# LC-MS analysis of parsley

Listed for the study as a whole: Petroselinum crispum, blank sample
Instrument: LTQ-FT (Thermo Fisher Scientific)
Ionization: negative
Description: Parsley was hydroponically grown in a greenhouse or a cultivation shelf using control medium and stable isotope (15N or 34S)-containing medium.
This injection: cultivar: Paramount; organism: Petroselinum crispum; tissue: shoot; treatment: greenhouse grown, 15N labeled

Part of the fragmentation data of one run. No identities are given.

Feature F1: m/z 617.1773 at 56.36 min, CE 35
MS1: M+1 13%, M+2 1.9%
427.2040 18
428.3556 18
429.2983 25
453.2177 15
470.1626 29
471.1604 100
472.3325 38
473.2646 69
515.2241 25
555.1763 22

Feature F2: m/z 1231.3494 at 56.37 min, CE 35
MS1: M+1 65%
427.3643 12
615.1118 45
923.2775 13
931.7214 13
1067.1499 77
1087.1809 100
1101.1268 13
1129.4602 36
1169.5319 16
1187.2101 79

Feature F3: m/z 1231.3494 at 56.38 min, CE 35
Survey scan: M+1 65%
760.0685 20
779.3279 18
944.2990 16
961.1818 25
1068.3635 32
1088.2504 90
1130.3037 30
1170.2889 35
1188.2456 100
1214.3134 40

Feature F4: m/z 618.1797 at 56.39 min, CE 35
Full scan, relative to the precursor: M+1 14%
428.1866 21
430.3447 19
470.1940 26
471.2512 56
472.1641 100
473.1406 31
474.1595 72
512.3112 19
516.1773 28
556.1861 24

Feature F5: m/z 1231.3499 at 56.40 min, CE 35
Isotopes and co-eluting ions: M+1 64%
457.2687 23
563.8711 25
667.2419 41
713.3249 22
1047.4966 20
1055.7604 19
1066.1936 68
1086.4705 72
1129.4629 22
1213.5677 100

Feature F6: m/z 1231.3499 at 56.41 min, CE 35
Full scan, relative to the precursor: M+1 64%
595.3577 48
1067.1182 83
1068.1332 58
1086.9498 70
1129.2246 46
1130.3419 50
1187.5175 89
1188.3497 68
1213.0449 55
1214.1987 100

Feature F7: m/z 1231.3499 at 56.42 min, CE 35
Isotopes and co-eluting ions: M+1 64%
669.5382 38
925.0831 48
1053.3486 34
1088.7659 38
1089.3821 81
1171.2552 42
1183.4363 35
1189.1571 67
1212.8582 100
1215.6057 69

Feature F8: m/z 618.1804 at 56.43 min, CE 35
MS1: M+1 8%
428.1844 24
430.1979 26
470.1302 23
471.1857 57
472.1652 100
473.2004 39
474.2209 73
512.2862 18
516.2241 26
556.0645 24

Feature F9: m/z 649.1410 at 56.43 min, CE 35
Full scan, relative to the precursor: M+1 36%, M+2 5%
313.0104 7
473.4617 7
513.3191 7
546.1403 26
547.1990 58
587.2679 12
588.7198 14
589.4108 9
605.1873 100
631.2241 13

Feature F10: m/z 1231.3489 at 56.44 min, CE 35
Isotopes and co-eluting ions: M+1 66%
525.0045 38
613.2499 14
669.2096 14
1045.5616 16
1056.1881 13
1069.1956 28
1131.4539 21
1188.1880 26
1189.3920 54
1215.2761 100

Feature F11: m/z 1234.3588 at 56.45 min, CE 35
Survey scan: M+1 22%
996.0659 75
1070.1379 56
1089.4707 65
1132.1790 100
1135.7656 51
1189.5233 37
1214.1815 32

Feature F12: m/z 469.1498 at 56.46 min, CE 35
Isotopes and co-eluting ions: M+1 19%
145.0718 61
163.0591 40
187.0085 11
289.1803 3
305.1007 3
325.1331 60
349.1359 100
367.1986 14
409.2479 7
427.2223 5

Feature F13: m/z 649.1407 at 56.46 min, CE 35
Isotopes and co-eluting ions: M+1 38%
211.1828 7
271.1646 6
487.3220 6
545.0539 15
546.1766 60
547.1693 83
561.4642 6
587.1408 28
605.1075 100
631.2527 11

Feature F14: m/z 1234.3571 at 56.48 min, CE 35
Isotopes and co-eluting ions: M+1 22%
470.3112 83
903.2703 100
1021.8212 31
1089.7899 70
1193.5732 37
1215.6830 86
1216.3606 54

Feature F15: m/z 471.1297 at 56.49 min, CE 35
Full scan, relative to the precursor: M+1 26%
145.0470 7
163.0449 26
307.1258 100
325.1557 8
326.1542 4
349.1440 2
350.2744 7
427.3049 45
453.1774 3

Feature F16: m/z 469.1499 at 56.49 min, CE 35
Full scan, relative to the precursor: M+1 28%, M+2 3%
145.0522 57
163.0797 40
187.0470 12
305.0802 4
325.0663 55
349.1474 100
367.1167 11
407.1342 3
409.2211 10
427.1095 2

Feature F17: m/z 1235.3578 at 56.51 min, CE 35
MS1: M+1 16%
817.9198 70
1012.8276 79
1029.4011 35
1054.9518 22
1115.4907 44
1185.2194 43
1191.0273 47
1217.1102 100

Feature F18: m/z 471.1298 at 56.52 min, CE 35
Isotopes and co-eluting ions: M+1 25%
145.0193 7
162.9767 31
307.1169 100
325.1171 10
326.1226 2
349.0092 3
350.1599 6
427.2585 42
453.2141 2

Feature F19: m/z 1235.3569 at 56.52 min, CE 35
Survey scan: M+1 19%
527.1918 56
647.3973 40
659.4624 38
782.1248 58
786.2047 100
925.4133 23
1041.5240 60
1059.6724 95
1099.2023 62
1199.1804 26

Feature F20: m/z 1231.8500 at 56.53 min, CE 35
427.2508 8
513.0510 14
615.5799 21
713.3874 14
1086.8376 8
1128.6549 8
1187.2019 19
1211.7734 100
1212.7528 47
1213.4280 14

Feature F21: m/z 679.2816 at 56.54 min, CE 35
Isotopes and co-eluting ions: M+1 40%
257.0374 15
274.3027 13
275.1486 100
403.2714 42
501.4252 9
502.4797 30
503.3914 39
635.0820 11
647.1812 29
660.6074 22

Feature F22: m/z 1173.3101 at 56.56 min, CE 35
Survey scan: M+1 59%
763.1550 100
997.7368 49
1007.1050 72

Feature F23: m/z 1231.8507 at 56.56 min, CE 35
471.2138 40
779.4769 56
919.6661 29
941.5564 32
965.3160 40
1023.4719 47
1051.5588 28
1067.4736 50
1128.7435 45
1213.1516 100

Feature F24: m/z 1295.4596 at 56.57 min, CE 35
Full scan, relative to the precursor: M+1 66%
577.0807 46
633.9121 66
1028.8781 77
1133.2622 100

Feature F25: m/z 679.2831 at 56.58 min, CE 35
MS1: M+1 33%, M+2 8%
256.8409 7
274.1873 11
275.1277 100
309.1251 11
403.1965 70
502.4530 30
503.3295 24
591.4773 12
647.2718 7
661.4111 19

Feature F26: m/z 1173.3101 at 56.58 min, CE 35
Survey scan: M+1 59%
835.7241 100

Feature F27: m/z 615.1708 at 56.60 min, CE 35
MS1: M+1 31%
307.0919 19
349.1456 9
425.1516 12
427.2869 48
451.2235 21
469.1654 100
471.2482 97
509.2832 19
513.1901 27
553.1710 16

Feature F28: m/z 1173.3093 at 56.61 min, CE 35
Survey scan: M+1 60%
903.1499 37
1144.6904 100

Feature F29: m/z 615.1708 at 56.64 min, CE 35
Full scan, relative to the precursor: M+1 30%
307.1717 18
349.1981 8
425.2294 10
427.2549 50
451.1346 31
469.1870 100
471.1943 97
509.1682 19
513.1020 25
553.2086 22

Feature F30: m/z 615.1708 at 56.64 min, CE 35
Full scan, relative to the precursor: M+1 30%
427.2619 19
428.2269 43
452.2435 22
469.3282 52
470.1913 94
471.2680 29
472.2327 100
510.3117 16
514.0693 36
554.1980 27

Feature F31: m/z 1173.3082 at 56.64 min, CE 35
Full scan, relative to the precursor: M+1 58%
379.3130 100

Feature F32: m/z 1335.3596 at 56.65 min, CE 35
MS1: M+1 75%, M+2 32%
1059.1743 100
1145.1873 91

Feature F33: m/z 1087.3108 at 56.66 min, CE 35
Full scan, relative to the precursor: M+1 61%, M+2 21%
569.2963 100
795.2011 95
925.2126 52
926.4293 72

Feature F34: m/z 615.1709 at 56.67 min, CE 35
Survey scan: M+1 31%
427.2441 19
428.2369 49
452.2115 18
469.1705 40
470.2075 100
471.2411 36
472.1118 95
510.2570 19
514.2159 26
554.2013 22

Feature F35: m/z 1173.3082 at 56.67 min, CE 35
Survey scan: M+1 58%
899.3546 100

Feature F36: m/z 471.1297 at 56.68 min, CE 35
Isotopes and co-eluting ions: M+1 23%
145.0313 6
163.0062 47
163.9717 24
289.1520 4
307.0775 69
308.0898 100
325.2525 5
326.2256 4
427.3281 13
428.2979 50

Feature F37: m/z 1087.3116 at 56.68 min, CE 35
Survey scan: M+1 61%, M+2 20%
733.8707 37
925.6648 80
926.3002 100
1045.2816 57
1071.0608 68

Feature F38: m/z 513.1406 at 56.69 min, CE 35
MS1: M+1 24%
162.9590 54
163.9775 26
188.1685 4
325.1773 2
326.1768 4
349.1666 66
350.1177 100
470.1813 76
496.3704 2

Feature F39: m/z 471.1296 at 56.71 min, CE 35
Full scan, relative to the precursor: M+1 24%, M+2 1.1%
145.0652 6
145.9953 4
162.9545 47
164.0775 24
289.1939 3
307.0792 65
308.1513 100
325.1507 5
326.2015 6
428.2867 46

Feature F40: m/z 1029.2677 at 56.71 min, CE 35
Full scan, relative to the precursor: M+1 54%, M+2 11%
379.2046 23
763.8071 47
865.5302 71
985.0308 75
1011.2251 100

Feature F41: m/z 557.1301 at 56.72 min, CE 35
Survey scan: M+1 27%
470.1088 6
473.2073 4
513.1356 3
514.2441 23
515.2493 100
541.0992 4

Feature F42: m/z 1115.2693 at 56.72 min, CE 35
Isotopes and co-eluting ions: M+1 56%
1071.8401 100

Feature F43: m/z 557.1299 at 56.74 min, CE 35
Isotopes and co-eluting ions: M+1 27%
349.2421 5
469.2867 2
471.1721 3
513.0928 100

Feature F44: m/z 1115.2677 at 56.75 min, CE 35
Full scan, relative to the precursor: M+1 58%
781.9590 100

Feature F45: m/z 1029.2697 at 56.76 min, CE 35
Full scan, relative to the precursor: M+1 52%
712.7030 3
853.4805 4
985.0804 100
1010.5925 5

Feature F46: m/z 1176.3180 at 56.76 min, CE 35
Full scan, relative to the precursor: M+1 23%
705.1020 29
1087.8562 26
1132.1505 100
1157.3835 34
1158.3098 11

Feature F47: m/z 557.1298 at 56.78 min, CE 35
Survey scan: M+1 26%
349.1890 3
471.1923 3
513.0894 100

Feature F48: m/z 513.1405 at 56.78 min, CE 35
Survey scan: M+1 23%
163.0483 42
325.2359 4
349.1160 100
469.2829 32

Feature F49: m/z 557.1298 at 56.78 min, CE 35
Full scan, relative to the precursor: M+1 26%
471.0719 3
513.1257 100
514.1678 10

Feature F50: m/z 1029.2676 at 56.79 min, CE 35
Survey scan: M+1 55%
944.1117 32
970.5842 17
986.3040 100

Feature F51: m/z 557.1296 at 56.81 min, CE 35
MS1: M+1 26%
471.0765 3
513.1022 100
514.2075 4

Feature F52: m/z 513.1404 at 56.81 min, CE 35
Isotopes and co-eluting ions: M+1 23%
163.0928 44
325.1917 4
349.0992 100
469.1838 36

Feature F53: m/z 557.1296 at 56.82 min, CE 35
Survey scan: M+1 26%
471.1031 2
473.2914 4
513.1635 11
514.6008 40
515.2908 100

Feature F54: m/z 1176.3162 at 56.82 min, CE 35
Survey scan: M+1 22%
530.7110 54
573.9379 94
617.9716 100
1053.6567 51
1132.7166 48
1144.2843 36

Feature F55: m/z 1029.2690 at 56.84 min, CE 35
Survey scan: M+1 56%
986.3969 100

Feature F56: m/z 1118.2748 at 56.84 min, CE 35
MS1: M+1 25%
1029.7693 61
1038.9203 100

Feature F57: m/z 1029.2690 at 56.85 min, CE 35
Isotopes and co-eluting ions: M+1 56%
987.1702 100
1011.8599 74

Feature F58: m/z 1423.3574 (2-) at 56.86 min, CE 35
1404.0242 100

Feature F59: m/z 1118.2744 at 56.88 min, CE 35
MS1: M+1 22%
614.5338 100

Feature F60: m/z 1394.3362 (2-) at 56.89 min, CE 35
1354.8994 100

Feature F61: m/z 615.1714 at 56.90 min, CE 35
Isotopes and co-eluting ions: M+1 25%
308.2663 14
309.2868 13
427.2207 37
429.2520 22
470.1127 21
471.1462 100
472.2098 29
473.2120 60
515.2154 30
555.1612 14

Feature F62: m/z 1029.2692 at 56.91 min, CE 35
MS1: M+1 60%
503.6189 38
855.5449 99
1011.9929 100

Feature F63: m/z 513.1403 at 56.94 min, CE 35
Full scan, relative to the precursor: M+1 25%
162.9841 34
164.0245 24
164.9501 14
325.2203 5
349.2342 28
350.1091 46
351.1968 100
469.1399 4
470.3959 6
471.1656 54

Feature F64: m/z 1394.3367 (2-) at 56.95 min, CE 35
1049.3154 100

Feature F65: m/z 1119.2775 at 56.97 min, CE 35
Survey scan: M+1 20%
415.3499 21
606.3932 100
679.6888 25
943.2722 38
1045.2051 62

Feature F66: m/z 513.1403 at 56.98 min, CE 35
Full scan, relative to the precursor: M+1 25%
163.0433 53
164.0213 28
165.0435 21
325.0236 5
326.1490 6
327.2036 6
349.2048 31
350.0859 63
351.1977 100
471.0967 76

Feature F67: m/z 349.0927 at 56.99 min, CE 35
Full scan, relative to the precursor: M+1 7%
117.0357 6
118.9653 38
121.0809 2
145.0055 100
162.9861 38
187.0901 6
203.1222 3
289.1748 3
307.0325 5

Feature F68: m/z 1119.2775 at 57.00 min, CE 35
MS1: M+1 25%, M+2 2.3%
431.2716 89
943.4501 100

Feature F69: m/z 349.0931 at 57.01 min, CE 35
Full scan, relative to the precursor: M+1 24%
116.9531 5
119.0000 39
120.9612 3
145.0493 100
163.0934 43
187.1799 4
203.0996 3
289.1570 4
307.1679 3

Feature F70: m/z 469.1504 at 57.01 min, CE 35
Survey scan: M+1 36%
144.9242 51
162.9795 36
186.9737 8
289.0601 3
349.1587 100

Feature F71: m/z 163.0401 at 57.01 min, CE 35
91.0347 4
118.9623 100

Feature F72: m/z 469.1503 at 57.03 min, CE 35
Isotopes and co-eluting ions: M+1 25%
145.0623 61
162.9667 50
186.9432 7
289.2253 2
349.2263 100
409.1828 2

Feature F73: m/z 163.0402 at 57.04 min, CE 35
90.9758 2
118.9771 100

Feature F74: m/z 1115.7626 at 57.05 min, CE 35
512.8346 100
557.0150 87
1027.5032 48
1070.2692 20
1071.4384 24
1079.4382 18

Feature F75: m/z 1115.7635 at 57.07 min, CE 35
513.1681 73
556.9633 100

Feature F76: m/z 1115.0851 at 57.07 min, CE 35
1066.6377 100

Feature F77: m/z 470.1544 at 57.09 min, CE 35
145.0045 50
146.0459 27
163.0748 44
164.0393 25
187.0380 13
188.0353 10
349.2244 78
350.1973 100
410.2442 8
428.3610 4

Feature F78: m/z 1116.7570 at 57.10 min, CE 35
512.8976 52
514.1072 100
557.9208 55

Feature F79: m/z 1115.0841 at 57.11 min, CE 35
909.1324 100

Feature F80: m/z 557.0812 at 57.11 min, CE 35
471.2225 3
513.0891 100

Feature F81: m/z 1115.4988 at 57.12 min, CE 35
513.1545 100

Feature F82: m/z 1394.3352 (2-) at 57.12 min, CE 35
1308.0486 100

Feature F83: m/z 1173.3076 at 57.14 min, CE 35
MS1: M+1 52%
482.7198 87
879.1833 100
1084.9781 75

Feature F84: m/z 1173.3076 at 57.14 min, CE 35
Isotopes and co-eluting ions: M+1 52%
614.1012 13
1086.0114 62
1130.0779 100

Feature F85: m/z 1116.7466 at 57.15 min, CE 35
349.1059 65
513.2115 35
557.0725 100
937.2421 19

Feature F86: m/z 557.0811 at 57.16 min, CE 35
349.1363 2
471.2286 4
513.1028 100

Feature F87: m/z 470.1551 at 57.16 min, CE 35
144.9376 56
146.0212 26
162.8940 38
164.0732 25
186.9559 9
188.1600 9
289.1785 4
349.2738 100
350.2403 76
410.1909 9

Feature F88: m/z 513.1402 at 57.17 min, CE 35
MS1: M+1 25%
162.9865 47
164.0903 20
325.0637 4
326.1363 5
349.1000 59
350.1218 100
368.1178 2
469.1671 5
470.2374 51

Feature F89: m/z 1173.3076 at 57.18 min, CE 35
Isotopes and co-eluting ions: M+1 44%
615.2445 31
734.8661 12
1043.2227 28
1085.0160 29
1129.1641 100
1155.0659 19

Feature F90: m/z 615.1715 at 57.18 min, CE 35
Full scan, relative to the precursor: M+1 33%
306.6728 8
307.3011 31
425.3716 21
427.2431 46
451.2392 26
469.1155 100
471.0673 46
509.2770 16
513.2435 36
552.7899 17

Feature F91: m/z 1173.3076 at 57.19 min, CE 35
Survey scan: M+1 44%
1129.9622 85
1156.4805 100

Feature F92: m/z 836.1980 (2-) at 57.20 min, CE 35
383.2526 51
449.3467 100
467.2553 100
818.5005 78

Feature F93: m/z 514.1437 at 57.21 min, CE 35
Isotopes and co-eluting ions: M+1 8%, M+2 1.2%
162.9782 53
164.1270 18
187.0981 3
325.1383 6
326.1344 4
349.0673 100
350.1315 70
368.2172 3
469.1804 22
470.1983 37

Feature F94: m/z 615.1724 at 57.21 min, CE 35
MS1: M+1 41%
349.1788 9
425.1578 21
427.1832 65
451.1066 27
469.2075 100
471.2262 97
509.1136 25
513.1339 26
553.2960 15
571.2127 10

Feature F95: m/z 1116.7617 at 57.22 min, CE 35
512.9981 45
514.2698 100
557.4395 75
1029.3093 45
1072.1545 68
1073.1873 32
1099.4382 48

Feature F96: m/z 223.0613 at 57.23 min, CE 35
208.1024 100

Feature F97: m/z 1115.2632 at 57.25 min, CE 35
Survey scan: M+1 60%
451.5490 90
469.4244 100
1097.6443 61

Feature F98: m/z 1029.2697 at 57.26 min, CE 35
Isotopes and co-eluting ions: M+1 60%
527.0897 15
865.2552 32
909.7693 18
943.2665 40
969.2013 26
983.9731 34
985.3876 100
996.5115 12

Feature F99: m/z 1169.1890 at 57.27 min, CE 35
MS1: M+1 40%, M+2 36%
420.0732 9
525.0234 31
611.0463 71
688.4041 15
774.8175 8
996.3134 7
1080.9330 100
1083.0389 22
1106.1368 13
1125.0443 64

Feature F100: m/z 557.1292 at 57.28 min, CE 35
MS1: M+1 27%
349.2102 2
471.1923 3
513.1130 100
